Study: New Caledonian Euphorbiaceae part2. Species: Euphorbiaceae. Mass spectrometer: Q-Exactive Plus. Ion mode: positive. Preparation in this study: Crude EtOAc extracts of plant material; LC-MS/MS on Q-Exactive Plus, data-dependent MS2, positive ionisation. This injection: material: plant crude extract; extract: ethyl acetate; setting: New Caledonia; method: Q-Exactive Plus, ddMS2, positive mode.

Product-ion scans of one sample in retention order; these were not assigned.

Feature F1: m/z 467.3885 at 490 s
strong (>30%): 81.0704 95.0860 109.1014 123.1170 137.1325
medium (5-30%): 69.0705 93.0703 105.0703 107.0858 121.1013 133.1012 135.1168 147.1168 149.1324

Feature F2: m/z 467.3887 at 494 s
strong (>30%): 81.0704 95.0859 109.1015 123.1171 137.1326
medium (5-30%): 69.0704 105.0703 107.0859 121.1014 133.1013 135.1169 147.1168 149.1326 161.1324

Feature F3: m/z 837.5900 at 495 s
strong (>30%): 836.5782 837.5868

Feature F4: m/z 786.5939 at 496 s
strong (>30%): 311.2941
medium (5-30%): 89.0601 133.0858 312.2972

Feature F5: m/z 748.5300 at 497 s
strong (>30%): 748.5255
weak (<5%): 81.0704 95.0860 107.0859 109.1015 351.2155 463.2497 464.2545

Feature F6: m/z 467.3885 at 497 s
strong (>30%): 81.0703 95.0859 107.0858 109.1013 121.1013 123.1168 137.1324
medium (5-30%): 69.0705 93.0702 119.0857 133.1012 135.1167 147.1168 149.1324

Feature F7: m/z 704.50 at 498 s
strong (>30%): 704.4999
weak (<5%): 63.9172 419.2260 420.2270

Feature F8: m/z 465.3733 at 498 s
strong (>30%): 81.0705 95.0861 107.0860 109.1017 119.0859 121.1016 133.1015 135.1171 177.1640 189.1641
medium (5-30%): 93.0704 145.1015 147.1171 201.1642

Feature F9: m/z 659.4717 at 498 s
strong (>30%): 659.4713
weak (<5%): 375.1998 376.2029

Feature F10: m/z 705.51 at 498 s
strong (>30%): 705.5107
weak (<5%): 81.0709 95.0863 109.1019 419.2274 420.2320 645.4752

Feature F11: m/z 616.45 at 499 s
strong (>30%): 616.4490
weak (<5%): 331.1734

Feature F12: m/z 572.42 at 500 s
strong (>30%): 572.4216
weak (<5%): 287.1464
